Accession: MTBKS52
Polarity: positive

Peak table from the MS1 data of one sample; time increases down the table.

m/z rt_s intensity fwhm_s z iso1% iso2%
258.147 123 1.0e1 4 - - -
137.045 124 5.4e1 2 - - -
130.052 124 1.2e1 4 - - -
141.957 126 4.9e1 6 - - -
229.159 126 2.7e1 5 - - -
346.110 127 2.7e1 3 - - -
117.935 127 1.1e1 5 - - -
246.145 127 2.5e1 3 - - -
191.951 127 1.2e1 5 - - -
171.030 128 1.4e1 2 - - -
422.112 129 5.1e1 3 - - -
145.952 130 1.0e1 6 - - -
115.964 131 1.2e1 4 - - -
150.056 134 4.4e1 3 - - -
269.119 134 2.7e1 3 - - -
412.037 135 1.1e1 3 - - -
179.066 135 1.2e1 4 - - -
489.248 136 5.2e1 2 - - -
335.132 136 4.5e1 3 - - -
166.086 137 1.7e1 4 - - -
130.968 139 3.8e1 3 - - -
347.193 139 1.4e1 6 - - -
114.968 139 1.3e1 16 - - -
145.926 139 1.3e1 8 - - -
111.019 140 1.6e1 4 - - -
203.049 140 1.6e1 4 - - -
182.959 140 1.6e1 3 - - -
111.027 140 1.2e1 4 - - -
145.928 143 1.7e1 7 - - -
127.072 143 1.1e1 4 - - -
318.166 145 2.0e1 2 - - -
423.146 145 1.5e1 3 - - -
305.121 146 4.5e1 4 - - -
182.969 146 9.4e0 6 - - -
143.069 147 4.3e1 3 - - -
169.052 147 2.8e1 3 - - -
121.088 147 2.1e1 3 - - -
215.137 147 1.9e1 5 - - -
187.057 147 1.4e1 4 - - -
111.019 147 1.3e1 4 - - -
151.041 148 1.5e1 3 - - -
130.967 148 5.3e1 28 - - -
554.718 148 1.0e1 5 - - -
128.952 149 4.4e1 32 - - -
138.059 149 1.3e1 3 - - -
141.959 149 5.0e1 24 - - -
180.090 151 1.0e1 5 - - -
189.958 151 6.1e1 3 - - -
171.027 151 4.5e1 2 - - -
112.998 151 1.6e1 2 - - -
376.172 152 1.5e1 3 - - -
149.060 153 3.4e1 4 - - -
452.169 153 2.0e1 6 - - -
338.102 154 2.3e1 5 - - -
434.159 155 3.6e1 4 - - -
379.160 155 3.9e1 3 - - -
115.966 155 1.2e1 6 - - -
186.959 156 3.3e1 11 - - -
348.179 156 1.7e1 4 - - -
111.019 156 2.1e1 3 - - -
745.369 156 1.4e1 4 - - -
344.088 157 3.1e1 4 - - -
128.955 158 4.0e1 6 - - -
112.013 158 1.1e1 12 - - -
203.137 159 4.9e1 2 - - -
137.021 160 3.4e1 3 - - -
100.506 161 1.3e1 7 - - -
231.085 162 3.9e1 3 - - -
113.962 163 5.8e1 5 - - -
145.933 163 1.3e1 9 - - -
304.184 163 1.0e1 4 - - -
286.183 164 1.0e1 3 - - -
112.959 164 9.8e0 4 - - -
246.148 166 2.9e1 3 - - -
157.999 166 1.5e1 3 - - -
143.955 166 1.0e1 6 - - -
141.958 166 4.6e1 11 - - -
158.082 166 1.3e1 8 - - -
274.167 166 1.1e1 3 - - -
171.996 166 1.0e1 3 - - -
128.952 167 4.9e1 11 - - -
159.027 167 1.6e1 4 - - -
143.120 167 1.1e1 4 - - -
111.984 167 1.7e1 6 - - -
308.079 167 1.3e1 3 - - -
113.964 170 5.5e1 49 - - -
111.016 170 1.9e1 9 - - -
248.155 171 1.4e1 3 - - -
115.966 171 1.4e1 9 - - -
339.078 171 1.0e1 3 - - -
132.102 172 2.1e1 3 - - -
145.927 173 1.5e1 5 - - -
231.173 174 3.8e1 3 - - -
158.004 174 1.5e1 7 - - -
158.000 175 1.4e1 9 - - -
389.183 175 1.0e1 4 - - -
114.968 175 1.3e1 5 - - -
113.964 176 6.2e1 54 - - -
135.099 177 3.4e1 3 - - -
128.952 177 4.7e1 8 - - -
